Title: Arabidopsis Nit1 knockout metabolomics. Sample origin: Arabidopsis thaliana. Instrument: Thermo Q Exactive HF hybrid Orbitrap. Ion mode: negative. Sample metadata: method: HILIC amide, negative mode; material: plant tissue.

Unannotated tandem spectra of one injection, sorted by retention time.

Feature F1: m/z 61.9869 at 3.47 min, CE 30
m/z: 61.987
INTENSITY: 100

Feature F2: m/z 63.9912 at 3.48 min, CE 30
m/z: 63.991
INTENSITY: 100

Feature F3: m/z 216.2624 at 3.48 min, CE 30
m/z: 124.890; 174.125; 142.085; 135.056
INTENSITY: 100; 77; 75; 72

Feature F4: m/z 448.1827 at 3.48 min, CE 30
m/z: 61.987
INTENSITY: 100

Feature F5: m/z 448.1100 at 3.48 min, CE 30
m/z: 61.987
INTENSITY: 100

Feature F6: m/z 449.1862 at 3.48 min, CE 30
m/z: 61.987
INTENSITY: 100

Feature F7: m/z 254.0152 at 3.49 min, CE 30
m/z: 61.987; 161.913; 115.919
INTENSITY: 100; 17; 5

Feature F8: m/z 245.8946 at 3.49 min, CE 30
m/z: 61.987; 245.895; 199.901
INTENSITY: 100; 41; 40

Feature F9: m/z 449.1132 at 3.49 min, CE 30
m/z: 61.987
INTENSITY: 100

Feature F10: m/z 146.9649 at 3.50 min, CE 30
m/z: 61.987
INTENSITY: 100

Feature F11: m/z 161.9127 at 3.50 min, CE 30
m/z: 115.920; 161.913
INTENSITY: 100; 26

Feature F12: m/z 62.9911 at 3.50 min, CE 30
m/z: 62.984; 62.991
INTENSITY: 100; 30

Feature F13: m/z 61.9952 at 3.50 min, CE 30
m/z: 61.987
INTENSITY: 100

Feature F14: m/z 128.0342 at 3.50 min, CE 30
m/z: 128.034; 82.029
INTENSITY: 100; 2

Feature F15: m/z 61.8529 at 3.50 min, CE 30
m/z: 61.987
INTENSITY: 100

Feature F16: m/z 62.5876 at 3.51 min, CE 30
m/z: 61.987; 62.984; 62.991
INTENSITY: 100; 3; 1

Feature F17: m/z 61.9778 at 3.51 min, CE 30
m/z: 61.987
INTENSITY: 100

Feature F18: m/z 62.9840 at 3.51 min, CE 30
m/z: 62.984; 62.991
INTENSITY: 100; 31

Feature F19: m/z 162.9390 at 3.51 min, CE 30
m/z: 61.987; 116.920
INTENSITY: 100; 10

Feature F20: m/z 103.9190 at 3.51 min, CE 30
m/z: 103.919; 74.023; 51.949
INTENSITY: 100; 1; 1

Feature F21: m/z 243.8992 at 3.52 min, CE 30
m/z: 61.987; 243.899; 197.906
INTENSITY: 100; 52; 44

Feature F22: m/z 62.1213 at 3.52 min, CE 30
m/z: 61.987
INTENSITY: 100

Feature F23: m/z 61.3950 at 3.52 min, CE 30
m/z: 61.394; 61.854; 61.578; 61.398
INTENSITY: 100; 45; 31; 24

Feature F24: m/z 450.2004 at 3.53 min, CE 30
m/z: 61.987; 63.991; 146.965
INTENSITY: 100; 6; 5

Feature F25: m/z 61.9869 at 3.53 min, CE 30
m/z: 61.987
INTENSITY: 100

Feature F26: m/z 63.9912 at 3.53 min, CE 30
m/z: 63.991
INTENSITY: 100

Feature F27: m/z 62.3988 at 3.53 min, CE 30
m/z: 61.987
INTENSITY: 100

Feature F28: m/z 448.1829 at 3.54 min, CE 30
m/z: 61.987
INTENSITY: 100

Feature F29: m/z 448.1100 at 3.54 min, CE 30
m/z: 61.987
INTENSITY: 100

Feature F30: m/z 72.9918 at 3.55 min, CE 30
m/z: 72.992
INTENSITY: 100

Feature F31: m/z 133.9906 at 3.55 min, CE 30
m/z: 80.964; 133.991
INTENSITY: 100; 18

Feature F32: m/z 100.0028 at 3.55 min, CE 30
m/z: 72.992
INTENSITY: 100

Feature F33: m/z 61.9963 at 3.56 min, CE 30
m/z: 61.987
INTENSITY: 100

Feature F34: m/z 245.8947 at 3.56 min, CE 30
m/z: 61.987; 245.895; 199.901
INTENSITY: 100; 41; 40

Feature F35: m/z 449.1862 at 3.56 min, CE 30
m/z: 61.987
INTENSITY: 100

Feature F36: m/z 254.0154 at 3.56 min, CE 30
m/z: 61.987
INTENSITY: 100

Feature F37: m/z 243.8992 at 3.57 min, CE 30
m/z: 61.987; 243.899; 197.906
INTENSITY: 100; 47; 41

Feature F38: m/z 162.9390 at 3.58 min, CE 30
m/z: 61.987
INTENSITY: 100

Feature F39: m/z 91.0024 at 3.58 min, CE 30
m/z: 84.257; 88.478
INTENSITY: 100; 93

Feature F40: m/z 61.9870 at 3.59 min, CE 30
m/z: 61.987
INTENSITY: 100
